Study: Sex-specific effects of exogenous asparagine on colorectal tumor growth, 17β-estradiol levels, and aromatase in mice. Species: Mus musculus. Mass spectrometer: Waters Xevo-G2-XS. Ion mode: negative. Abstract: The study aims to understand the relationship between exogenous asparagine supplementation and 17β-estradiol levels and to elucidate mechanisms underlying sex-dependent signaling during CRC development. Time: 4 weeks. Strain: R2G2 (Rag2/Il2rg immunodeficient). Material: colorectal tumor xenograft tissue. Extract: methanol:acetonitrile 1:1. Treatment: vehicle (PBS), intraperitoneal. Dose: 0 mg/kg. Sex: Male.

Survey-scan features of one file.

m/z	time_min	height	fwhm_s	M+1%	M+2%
491.330	0.41	1.2e3	4	-	-
405.051	0.41	1.1e3	3	-	-
409.267	0.41	1.0e3	3	-	-
299.111	0.41	9.4e2	2	-	-
235.022	0.41	9.1e2	2	-	-
261.996	0.41	6.3e3	4	17	-
221.005	0.41	4.6e3	4	-	-
787.369	0.41	3.1e3	2	-	-
517.033	0.41	2.7e3	3	27	-
953.614	0.41	2.3e3	2	68	36
809.353	0.41	2.3e3	2	52	-
367.054	0.41	2.1e3	5	-	-
343.031	0.41	1.9e3	2	-	-
243.976	0.41	1.9e3	3	-	-
186.031	0.41	1.3e3	7	-	-
96.961	0.41	1.2e3	5	-	-
549.292	0.41	1.2e3	4	-	-
273.080	0.41	1.2e3	3	-	-
294.048	0.41	1.1e3	2	-	-
295.232	0.42	4.6e3	3	20	-
177.032	0.42	1.9e3	5	-	-
477.310	0.42	1.9e3	4	30	-
697.369	0.42	1.8e3	3	52	-
541.276	0.42	1.5e3	3	-	-
940.617	0.42	1.5e3	2	-	-
547.316	0.42	1.5e3	3	-	-
406.027	0.42	1.5e3	3	-	-
637.316	0.42	1.1e3	2	-	-
669.273	0.42	9.1e2	1	-	-
269.217	0.42	6.1e3	4	21	-
425.264	0.42	5.3e3	3	25	-
162.057	0.42	4.6e3	3	-	-
457.259	0.42	3.5e3	3	34	-
367.233	0.42	3.2e3	3	26	-
461.280	0.42	2.2e3	3	-	-
439.281	0.42	2.0e3	3	-	-
324.049	0.42	1.6e3	2	-	-
421.015	0.42	1.5e3	3	-	-
558.270	0.42	1.5e3	2	-	-
201.042	0.42	9.6e2	5	-	-
